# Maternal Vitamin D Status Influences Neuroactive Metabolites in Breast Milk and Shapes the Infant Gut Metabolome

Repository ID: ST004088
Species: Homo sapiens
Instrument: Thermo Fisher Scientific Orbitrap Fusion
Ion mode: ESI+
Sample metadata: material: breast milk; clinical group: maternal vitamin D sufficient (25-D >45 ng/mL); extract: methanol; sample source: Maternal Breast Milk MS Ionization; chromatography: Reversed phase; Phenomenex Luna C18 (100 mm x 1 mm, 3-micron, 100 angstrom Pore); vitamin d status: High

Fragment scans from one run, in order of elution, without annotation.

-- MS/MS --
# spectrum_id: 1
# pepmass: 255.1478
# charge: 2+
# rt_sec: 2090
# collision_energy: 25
M/Z | Intensity
202.078 | 100
173.548 | 49
166.822 | 31
166.574 | 29
112.017 | 29
267.652 | 29
237.184 | 29
71.064 | 27
149.277 | 26
126.400 | 26
359.501 | 26
145.692 | 25
184.116 | 25
103.061 | 24

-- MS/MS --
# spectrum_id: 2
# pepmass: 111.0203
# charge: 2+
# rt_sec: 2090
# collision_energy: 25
M/Z | Intensity
97.009 | 100
98.007 | 68
108.518 | 45
115.964 | 40
109.515 | 40
99.512 | 31
111.020 | 28
117.959 | 27
100.510 | 26
133.975 | 25
88.503 | 24
106.015 | 22
135.970 | 18
107.013 | 16

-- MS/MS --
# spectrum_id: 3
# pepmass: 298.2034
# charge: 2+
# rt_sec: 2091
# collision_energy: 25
M/Z | Intensity
202.078 | 100
266.183 | 54
150.934 | 41
173.547 | 41
266.683 | 40
257.177 | 34
209.593 | 29
76.074 | 27
104.974 | 26
440.670 | 26
233.294 | 25
431.054 | 24
124.277 | 23
90.251 | 23

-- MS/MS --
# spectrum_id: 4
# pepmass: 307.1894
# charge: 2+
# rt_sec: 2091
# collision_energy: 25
M/Z | Intensity
171.014 | 100
239.113 | 82
202.078 | 78
220.906 | 29
87.677 | 29
87.718 | 29
407.980 | 29
134.338 | 28
217.961 | 28
121.115 | 28
82.838 | 28
149.249 | 27
208.297 | 26
146.755 | 26

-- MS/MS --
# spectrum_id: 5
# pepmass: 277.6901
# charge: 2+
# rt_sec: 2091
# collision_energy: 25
M/Z | Intensity
202.078 | 100
150.937 | 34
124.751 | 33
93.136 | 33
150.971 | 30
331.330 | 30
150.913 | 29
84.090 | 29
95.169 | 28
91.737 | 27

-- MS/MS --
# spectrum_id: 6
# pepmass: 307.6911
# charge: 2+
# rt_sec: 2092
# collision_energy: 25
M/Z | Intensity
171.014 | 100
202.078 | 93
239.113 | 72
220.906 | 57
243.922 | 48
173.545 | 44
202.896 | 42
289.201 | 41
171.239 | 33
603.878 | 31
116.012 | 31
81.270 | 30
98.948 | 29
80.792 | 29

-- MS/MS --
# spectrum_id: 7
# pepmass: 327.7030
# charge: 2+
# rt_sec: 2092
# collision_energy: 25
M/Z | Intensity
98.984 | 100
286.677 | 98
295.682 | 92
335.101 | 68
296.680 | 63
296.183 | 53
284.175 | 52
174.992 | 46
287.675 | 45
274.671 | 45
287.178 | 41
274.172 | 37
275.169 | 33
263.891 | 32

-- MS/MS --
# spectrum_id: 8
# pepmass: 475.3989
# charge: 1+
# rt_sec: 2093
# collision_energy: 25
M/Z | Intensity
171.014 | 100
475.400 | 59
239.113 | 38
391.306 | 15
155.019 | 15
194.030 | 14
223.118 | 8
172.014 | 8
262.129 | 6
407.301 | 6
392.308 | 4
240.115 | 4
178.035 | 3
202.078 | 3

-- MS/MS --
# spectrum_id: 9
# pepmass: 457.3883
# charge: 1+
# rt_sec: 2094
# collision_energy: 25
M/Z | Intensity
171.014 | 100
202.078 | 57
239.113 | 30
172.068 | 19
316.109 | 18
219.034 | 18
205.956 | 17
231.847 | 17
148.144 | 17
275.015 | 16
150.940 | 15

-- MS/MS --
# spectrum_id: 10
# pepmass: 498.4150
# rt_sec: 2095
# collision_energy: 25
M/Z | Intensity
475.399 | 100
171.014 | 83
476.402 | 32
239.113 | 30
391.306 | 14
155.019 | 12
194.030 | 11
223.118 | 6
172.014 | 5
407.300 | 5
262.129 | 5
392.308 | 4
457.390 | 3
240.114 | 3

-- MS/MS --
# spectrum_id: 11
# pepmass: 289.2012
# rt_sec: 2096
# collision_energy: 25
M/Z | Intensity
202.078 | 100
171.014 | 67
150.936 | 47
222.133 | 33
122.073 | 33
248.004 | 31
150.957 | 30
71.911 | 27

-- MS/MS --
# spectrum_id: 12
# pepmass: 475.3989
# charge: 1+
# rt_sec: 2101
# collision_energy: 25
M/Z | Intensity
475.399 | 100
171.014 | 84
239.113 | 24
153.003 | 23
391.306 | 17
457.389 | 16
155.019 | 16
221.102 | 14
223.118 | 6
172.014 | 5
458.391 | 5
392.308 | 4
137.008 | 3
434.300 | 3

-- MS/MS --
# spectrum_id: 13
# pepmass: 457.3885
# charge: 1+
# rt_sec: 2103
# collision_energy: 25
M/Z | Intensity
171.014 | 100
202.078 | 75
150.935 | 44
239.113 | 25

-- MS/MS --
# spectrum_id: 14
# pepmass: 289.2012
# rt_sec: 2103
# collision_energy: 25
M/Z | Intensity
202.078 | 100
171.014 | 97
227.201 | 68
157.030 | 35
57.070 | 34
131.980 | 33
232.769 | 32
91.083 | 31
128.119 | 31
101.875 | 29
191.111 | 28
111.966 | 28

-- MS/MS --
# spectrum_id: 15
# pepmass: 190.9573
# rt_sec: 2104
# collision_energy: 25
M/Z | Intensity
108.904 | 100
149.931 | 49
149.023 | 11
167.941 | 11
105.963 | 8
121.966 | 5
167.055 | 5
169.035 | 4
126.972 | 3
149.045 | 3
190.957 | 3
106.905 | 3
113.964 | 2
149.952 | 2

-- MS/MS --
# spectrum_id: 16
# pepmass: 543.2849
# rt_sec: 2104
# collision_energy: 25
M/Z | Intensity
115.964 | 100
133.975 | 34
116.972 | 32
497.952 | 31
520.967 | 16
156.991 | 15
503.361 | 9
133.970 | 9
139.988 | 8
289.996 | 5
502.956 | 5
502.861 | 4
202.078 | 3
113.964 | 3

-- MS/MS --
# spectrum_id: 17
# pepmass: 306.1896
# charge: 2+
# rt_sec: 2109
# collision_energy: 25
M/Z | Intensity
171.014 | 100
239.113 | 72
202.078 | 40
283.173 | 25
294.682 | 17
241.127 | 16
330.228 | 15
326.111 | 14
523.993 | 13
135.312 | 12
116.670 | 11
87.077 | 11
106.405 | 11
283.675 | 11

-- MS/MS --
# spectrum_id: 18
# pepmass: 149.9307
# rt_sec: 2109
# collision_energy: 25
M/Z | Intensity
126.972 | 100
121.028 | 41
144.983 | 35
67.935 | 34
105.033 | 33
115.089 | 31
136.918 | 31
57.036 | 30
57.056 | 29
56.020 | 29

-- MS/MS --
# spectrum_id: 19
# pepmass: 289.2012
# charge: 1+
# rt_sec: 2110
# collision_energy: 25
M/Z | Intensity
202.078 | 100
171.014 | 59
227.201 | 41
140.818 | 32
209.836 | 30
213.764 | 30
115.103 | 28
223.754 | 28
119.920 | 27
67.076 | 27
151.926 | 27
117.014 | 26

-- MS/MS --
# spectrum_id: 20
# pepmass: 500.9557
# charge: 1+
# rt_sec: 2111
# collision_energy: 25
M/Z | Intensity
477.400 | 100
173.011 | 45
171.014 | 26
172.014 | 22
478.402 | 21
241.110 | 13
157.016 | 9
476.401 | 9
393.306 | 9
202.078 | 8
240.114 | 6
196.027 | 6
194.030 | 5
239.113 | 5

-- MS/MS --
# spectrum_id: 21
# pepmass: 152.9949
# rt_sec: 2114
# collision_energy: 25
M/Z | Intensity
88.004 | 100
89.002 | 73
111.968 | 43
115.964 | 31
97.009 | 28
98.007 | 22
88.952 | 20
117.959 | 20
111.020 | 17
133.975 | 16
70.942 | 15
100.014 | 13
129.979 | 13
135.970 | 11

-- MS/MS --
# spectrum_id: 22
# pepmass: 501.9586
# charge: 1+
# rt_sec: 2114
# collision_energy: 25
M/Z | Intensity
173.011 | 100
202.078 | 82
478.401 | 69
132.102 | 50
236.962 | 38
121.028 | 31
241.109 | 30
352.266 | 25
171.125 | 24

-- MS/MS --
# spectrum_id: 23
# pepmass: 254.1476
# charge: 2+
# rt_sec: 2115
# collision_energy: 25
M/Z | Intensity
202.078 | 100
218.995 | 92
242.011 | 77
156.995 | 52
150.930 | 46
71.086 | 42
173.544 | 40
331.121 | 36
150.937 | 35
175.005 | 33
181.021 | 33
150.952 | 33
268.382 | 32
139.736 | 31

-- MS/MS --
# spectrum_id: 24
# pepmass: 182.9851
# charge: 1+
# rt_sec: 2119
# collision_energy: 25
M/Z | Intensity
113.964 | 100
118.967 | 34
141.958 | 27
131.974 | 24
141.983 | 15
159.969 | 13
72.937 | 6
90.948 | 6
56.942 | 5
126.972 | 4
154.990 | 4
100.957 | 3
97.969 | 3
116.972 | 2

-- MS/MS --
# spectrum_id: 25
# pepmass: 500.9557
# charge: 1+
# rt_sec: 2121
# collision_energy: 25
M/Z | Intensity
477.401 | 100
173.011 | 46
171.014 | 33
202.078 | 21
172.013 | 18
133.970 | 16
240.115 | 16
241.110 | 15
478.400 | 13
476.404 | 11
277.704 | 9
113.071 | 7
249.223 | 7
405.774 | 7

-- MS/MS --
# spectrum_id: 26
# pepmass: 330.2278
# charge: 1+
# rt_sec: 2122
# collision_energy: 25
M/Z | Intensity
171.014 | 100
307.212 | 54
239.113 | 47
153.003 | 29
221.102 | 24
289.201 | 22
155.019 | 19
98.984 | 14
308.214 | 13
223.118 | 12
172.014 | 9
240.115 | 5
137.009 | 5
290.203 | 4

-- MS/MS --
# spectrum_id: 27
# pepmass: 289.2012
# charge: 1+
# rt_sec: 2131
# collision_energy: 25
M/Z | Intensity
202.078 | 100
171.014 | 76
57.070 | 50
239.113 | 41
224.927 | 39
248.902 | 38
80.963 | 38
194.234 | 34
227.201 | 32
226.043 | 29
176.932 | 29

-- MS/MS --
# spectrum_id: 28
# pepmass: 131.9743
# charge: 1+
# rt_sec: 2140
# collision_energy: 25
M/Z | Intensity
88.004 | 100
89.002 | 44
115.964 | 37
97.010 | 22
117.959 | 14
116.972 | 11
86.096 | 10
98.007 | 9
78.999 | 6
113.964 | 6
87.004 | 5
111.020 | 4
100.014 | 4
118.967 | 4

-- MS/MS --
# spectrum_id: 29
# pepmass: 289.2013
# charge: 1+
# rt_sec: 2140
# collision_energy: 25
M/Z | Intensity
171.014 | 100
202.078 | 96
227.200 | 41
243.174 | 39
245.880 | 35
225.887 | 33
274.141 | 32
208.243 | 31
226.042 | 31
272.026 | 30

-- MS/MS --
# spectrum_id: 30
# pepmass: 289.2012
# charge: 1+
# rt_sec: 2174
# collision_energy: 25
M/Z | Intensity
171.014 | 100
202.078 | 79
227.200 | 34
150.938 | 34
248.902 | 33
57.070 | 27
175.109 | 24
94.935 | 23
130.857 | 22
117.839 | 22
144.130 | 21

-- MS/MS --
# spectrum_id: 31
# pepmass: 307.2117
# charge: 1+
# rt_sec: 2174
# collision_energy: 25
M/Z | Intensity
171.014 | 100
307.212 | 50
239.113 | 40
153.003 | 27
221.102 | 23
289.201 | 21
155.019 | 17
223.118 | 11
290.203 | 7
172.014 | 7
202.078 | 6
137.008 | 4
240.115 | 4
222.103 | 4

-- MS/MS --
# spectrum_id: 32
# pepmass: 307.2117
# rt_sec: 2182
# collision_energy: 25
M/Z | Intensity
171.014 | 100
307.212 | 53
239.113 | 35
153.003 | 25
221.102 | 20
289.201 | 20
155.019 | 19
223.118 | 11
172.013 | 6
202.078 | 5
137.008 | 5
290.203 | 5
240.114 | 3
268.959 | 2

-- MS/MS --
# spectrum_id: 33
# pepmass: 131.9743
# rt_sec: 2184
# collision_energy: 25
M/Z | Intensity
97.009 | 100
98.007 | 42
115.964 | 34
106.015 | 25
86.096 | 24
111.020 | 12
117.959 | 11
116.972 | 11
88.004 | 11
107.012 | 11
89.002 | 6
112.018 | 6
113.964 | 6
118.967 | 5

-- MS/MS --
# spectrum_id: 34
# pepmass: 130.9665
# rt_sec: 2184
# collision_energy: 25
M/Z | Intensity
88.004 | 100
87.004 | 95
113.964 | 66
77.999 | 37
115.964 | 36
97.009 | 27
116.972 | 9
78.999 | 7
90.948 | 6
96.009 | 5
111.020 | 4
72.937 | 3
108.958 | 3

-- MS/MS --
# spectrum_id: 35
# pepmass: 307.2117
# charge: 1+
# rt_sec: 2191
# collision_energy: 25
M/Z | Intensity
171.014 | 100
307.212 | 53
239.113 | 41
153.003 | 30
221.102 | 24
289.201 | 22
155.019 | 20
223.118 | 13
172.014 | 7
240.114 | 5
202.078 | 5
137.008 | 5
290.204 | 4
222.104 | 3

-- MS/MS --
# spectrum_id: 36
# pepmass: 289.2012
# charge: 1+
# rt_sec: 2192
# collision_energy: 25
M/Z | Intensity
171.014 | 100
202.078 | 85
227.200 | 47
153.003 | 44
150.910 | 39
155.019 | 31
150.929 | 30
235.878 | 27
199.017 | 27
65.077 | 26
155.075 | 26
239.113 | 26
65.072 | 25
118.940 | 24

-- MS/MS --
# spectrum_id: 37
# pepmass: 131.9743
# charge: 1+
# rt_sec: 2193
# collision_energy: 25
M/Z | Intensity
88.004 | 100
89.002 | 44
115.964 | 40
97.009 | 30
86.096 | 29
117.959 | 16
116.972 | 12
98.007 | 10
113.964 | 10
90.948 | 7
72.937 | 7
78.999 | 7
87.004 | 4
118.967 | 4

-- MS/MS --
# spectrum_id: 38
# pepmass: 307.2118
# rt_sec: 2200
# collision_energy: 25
M/Z | Intensity
171.014 | 100
307.212 | 50
239.113 | 48
153.003 | 28
221.102 | 24
289.201 | 24
155.019 | 20
223.118 | 13
172.013 | 7
240.114 | 5
137.009 | 5
202.078 | 4
290.203 | 4
222.104 | 3

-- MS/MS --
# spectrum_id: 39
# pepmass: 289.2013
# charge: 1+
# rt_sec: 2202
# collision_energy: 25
M/Z | Intensity
171.014 | 100
202.078 | 57
153.003 | 37
221.102 | 36
239.113 | 35
227.200 | 29
150.930 | 26
150.936 | 19
93.063 | 19
57.070 | 18
197.073 | 18
137.097 | 17
108.929 | 16
202.880 | 16

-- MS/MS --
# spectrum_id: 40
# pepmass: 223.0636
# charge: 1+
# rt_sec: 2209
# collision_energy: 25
M/Z | Intensity
113.964 | 100
159.969 | 91
131.974 | 72
141.958 | 45
155.975 | 27
223.064 | 24
200.972 | 22
177.956 | 19
182.985 | 11
202.078 | 10
149.023 | 10
132.959 | 9
156.983 | 7
154.990 | 7

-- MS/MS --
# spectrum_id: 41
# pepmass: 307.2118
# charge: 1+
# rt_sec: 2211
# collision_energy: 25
M/Z | Intensity
171.014 | 100
307.212 | 57
239.113 | 49
155.019 | 18
223.118 | 8
172.014 | 7
240.114 | 6
194.030 | 4
153.003 | 3
202.078 | 3

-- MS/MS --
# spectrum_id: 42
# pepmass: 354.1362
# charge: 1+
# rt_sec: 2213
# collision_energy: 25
M/Z | Intensity
218.995 | 100
156.995 | 75
202.078 | 65
331.120 | 41
249.268 | 22
66.055 | 22
150.935 | 21
314.936 | 21
191.803 | 21
150.925 | 20
71.065 | 20
242.158 | 18

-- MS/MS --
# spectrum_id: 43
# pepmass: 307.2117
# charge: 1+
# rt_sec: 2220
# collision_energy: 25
M/Z | Intensity
171.014 | 100
307.212 | 54
239.113 | 48
155.019 | 16
223.118 | 8
172.014 | 8
240.114 | 7
153.004 | 3
194.030 | 3
262.129 | 3
202.078 | 2

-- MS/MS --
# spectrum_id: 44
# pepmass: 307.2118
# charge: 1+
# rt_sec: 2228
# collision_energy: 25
M/Z | Intensity
171.014 | 100
307.212 | 64
239.113 | 53
155.019 | 17
223.118 | 11
172.014 | 8
240.114 | 6
153.003 | 4
194.030 | 4
262.129 | 2
202.078 | 2

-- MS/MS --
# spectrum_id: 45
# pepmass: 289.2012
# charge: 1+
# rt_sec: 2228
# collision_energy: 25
M/Z | Intensity
171.014 | 100
202.078 | 36
153.003 | 28
239.113 | 26
227.201 | 21
150.936 | 20
155.019 | 15
234.291 | 12
57.070 | 12
107.945 | 10
250.766 | 10

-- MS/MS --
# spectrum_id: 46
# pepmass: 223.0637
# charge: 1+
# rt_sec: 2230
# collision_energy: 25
M/Z | Intensity
113.964 | 100
141.958 | 80
159.969 | 45
131.974 | 24
223.064 | 17
155.975 | 13
177.956 | 11
200.973 | 10
149.023 | 8
156.983 | 7
202.078 | 7
138.055 | 7
209.012 | 5
137.965 | 4

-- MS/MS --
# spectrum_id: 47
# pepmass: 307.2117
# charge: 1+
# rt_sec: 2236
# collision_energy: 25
M/Z | Intensity
171.014 | 100
307.212 | 51
239.113 | 49
155.019 | 15
223.118 | 8
172.014 | 7
240.114 | 4
153.003 | 4
194.030 | 2
202.078 | 2

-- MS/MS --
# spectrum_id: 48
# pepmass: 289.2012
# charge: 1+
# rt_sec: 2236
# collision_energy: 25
M/Z | Intensity
171.014 | 100
202.078 | 51
227.201 | 44
153.003 | 25
239.113 | 20
113.992 | 17
221.102 | 15
108.045 | 15
57.070 | 14
107.098 | 14

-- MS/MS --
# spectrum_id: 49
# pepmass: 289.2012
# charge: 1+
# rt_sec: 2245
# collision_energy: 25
M/Z | Intensity
171.014 | 100
202.078 | 40
239.113 | 34
227.200 | 24
155.019 | 13
266.227 | 12
132.080 | 12
79.982 | 12
162.896 | 11
179.029 | 11
57.939 | 10

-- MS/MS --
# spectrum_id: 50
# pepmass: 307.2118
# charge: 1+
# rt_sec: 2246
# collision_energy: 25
M/Z | Intensity
171.014 | 100
307.212 | 48
239.113 | 41
153.003 | 27
221.102 | 22
289.201 | 21
155.019 | 20
223.118 | 13
172.014 | 8
137.009 | 5
240.114 | 5
290.204 | 4
202.078 | 3
154.003 | 2

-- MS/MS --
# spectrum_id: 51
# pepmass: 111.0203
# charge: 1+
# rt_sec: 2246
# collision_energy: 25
M/Z | Intensity
87.004 | 100
97.009 | 48
96.009 | 47
90.948 | 15
106.015 | 10
108.958 | 9
72.937 | 9
88.004 | 5
99.014 | 2
55.934 | 2

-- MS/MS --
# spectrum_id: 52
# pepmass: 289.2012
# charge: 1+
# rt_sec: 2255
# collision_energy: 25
M/Z | Intensity
171.014 | 100
202.078 | 44
227.200 | 31
153.003 | 27
239.113 | 20
155.019 | 19
221.101 | 18
150.933 | 18
271.168 | 15
180.864 | 13
249.043 | 13
130.026 | 13
266.231 | 13
274.139 | 13

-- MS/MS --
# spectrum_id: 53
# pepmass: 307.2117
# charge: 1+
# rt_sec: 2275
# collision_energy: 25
M/Z | Intensity
171.014 | 100
307.212 | 52
239.113 | 50
155.019 | 17
223.118 | 9
172.014 | 7
240.114 | 6
153.003 | 3
194.030 | 2

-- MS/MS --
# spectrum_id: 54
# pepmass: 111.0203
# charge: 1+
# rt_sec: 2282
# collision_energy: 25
M/Z | Intensity
87.004 | 100
97.009 | 59
96.009 | 44
106.015 | 16
90.948 | 14
108.958 | 9
72.937 | 8
88.004 | 8
77.999 | 3

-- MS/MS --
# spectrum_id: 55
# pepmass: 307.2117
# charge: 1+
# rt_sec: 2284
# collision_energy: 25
M/Z | Intensity
171.014 | 100
307.212 | 56
239.113 | 46
155.019 | 19
223.118 | 10
172.014 | 7
240.114 | 6
153.004 | 3

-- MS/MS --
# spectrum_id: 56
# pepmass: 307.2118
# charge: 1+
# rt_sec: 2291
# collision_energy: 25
M/Z | Intensity
171.014 | 100
307.212 | 57
239.113 | 50
155.019 | 20
223.118 | 8
172.014 | 7
240.114 | 7
153.003 | 3
194.030 | 2

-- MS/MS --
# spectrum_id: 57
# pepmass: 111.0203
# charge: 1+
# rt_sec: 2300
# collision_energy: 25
M/Z | Intensity
87.004 | 100
88.004 | 58
77.999 | 25
97.010 | 17
90.948 | 13
72.937 | 8
108.958 | 6
96.009 | 4
78.999 | 2

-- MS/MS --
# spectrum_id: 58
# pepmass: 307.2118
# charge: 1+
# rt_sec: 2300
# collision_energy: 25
M/Z | Intensity
171.014 | 100
307.212 | 50
239.113 | 47
155.019 | 17
223.118 | 9
172.014 | 8
240.114 | 6
153.003 | 3
194.030 | 2

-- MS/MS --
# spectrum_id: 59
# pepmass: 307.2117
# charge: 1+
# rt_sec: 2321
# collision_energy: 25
M/Z | Intensity
171.014 | 100
239.113 | 50
307.212 | 50
155.019 | 17
223.118 | 9
172.014 | 8
240.114 | 7
153.003 | 4

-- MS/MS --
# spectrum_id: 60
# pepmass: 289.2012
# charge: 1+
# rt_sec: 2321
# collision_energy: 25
M/Z | Intensity
171.014 | 100
202.078 | 41
227.201 | 24
239.113 | 21
153.004 | 21
155.019 | 19
150.937 | 19
221.102 | 18
57.070 | 18
215.976 | 12
171.190 | 12
86.101 | 12
222.767 | 10

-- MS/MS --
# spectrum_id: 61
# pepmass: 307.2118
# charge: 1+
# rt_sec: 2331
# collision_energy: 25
M/Z | Intensity
171.014 | 100
307.212 | 51
239.113 | 40
153.003 | 29
221.102 | 21
289.201 | 20
155.019 | 20
223.118 | 11
172.014 | 8
240.115 | 5
137.009 | 4
290.203 | 4
222.104 | 2
154.003 | 2

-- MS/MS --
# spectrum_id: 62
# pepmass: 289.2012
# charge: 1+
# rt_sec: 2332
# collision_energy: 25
M/Z | Intensity
171.014 | 100
227.200 | 34
202.078 | 32
155.019 | 29
239.113 | 26
221.102 | 25
153.004 | 22
150.933 | 17
172.014 | 16
128.844 | 11
108.845 | 9
69.086 | 9

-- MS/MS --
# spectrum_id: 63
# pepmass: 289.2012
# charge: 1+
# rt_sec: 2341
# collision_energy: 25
M/Z | Intensity
171.014 | 100
239.113 | 30
202.078 | 25
227.201 | 21
155.019 | 17
223.117 | 9
61.916 | 8
82.922 | 7

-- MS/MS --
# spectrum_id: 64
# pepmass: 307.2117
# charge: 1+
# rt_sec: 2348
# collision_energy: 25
M/Z | Intensity
171.014 | 100
307.212 | 48
239.113 | 47
155.019 | 16
223.118 | 9
172.014 | 8
240.114 | 6
153.003 | 3

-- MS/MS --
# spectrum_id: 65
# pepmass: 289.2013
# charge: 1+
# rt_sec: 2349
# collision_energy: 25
M/Z | Intensity
171.014 | 100
202.078 | 42
153.003 | 36
239.113 | 27
155.019 | 26
221.103 | 21
150.936 | 20
227.200 | 18
57.070 | 15
83.010 | 12
144.831 | 11
74.967 | 10

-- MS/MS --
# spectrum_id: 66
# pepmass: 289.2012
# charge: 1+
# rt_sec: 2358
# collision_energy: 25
M/Z | Intensity
171.014 | 100
239.113 | 31
202.078 | 30
155.019 | 18
57.070 | 12
119.123 | 10
65.884 | 9
69.087 | 8

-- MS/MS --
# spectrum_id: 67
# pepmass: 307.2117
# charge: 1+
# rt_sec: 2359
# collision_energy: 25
M/Z | Intensity
171.014 | 100
307.212 | 46
239.113 | 39
153.003 | 30
221.102 | 20
155.019 | 19
289.201 | 19
223.118 | 12
172.014 | 8
240.114 | 5
137.008 | 4
290.203 | 4
222.104 | 2

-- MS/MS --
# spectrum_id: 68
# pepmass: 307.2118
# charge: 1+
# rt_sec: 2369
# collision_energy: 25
M/Z | Intensity
171.014 | 100
307.212 | 59
239.113 | 51
155.019 | 16
172.014 | 8
223.118 | 8
240.114 | 6
153.003 | 3

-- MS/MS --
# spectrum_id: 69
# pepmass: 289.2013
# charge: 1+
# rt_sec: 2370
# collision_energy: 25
M/Z | Intensity
171.014 | 100
239.113 | 31
202.078 | 29
155.019 | 25
227.201 | 22
57.070 | 13
64.972 | 10
241.821 | 9
217.767 | 9
213.995 | 9
108.026 | 9
65.004 | 9
99.906 | 8
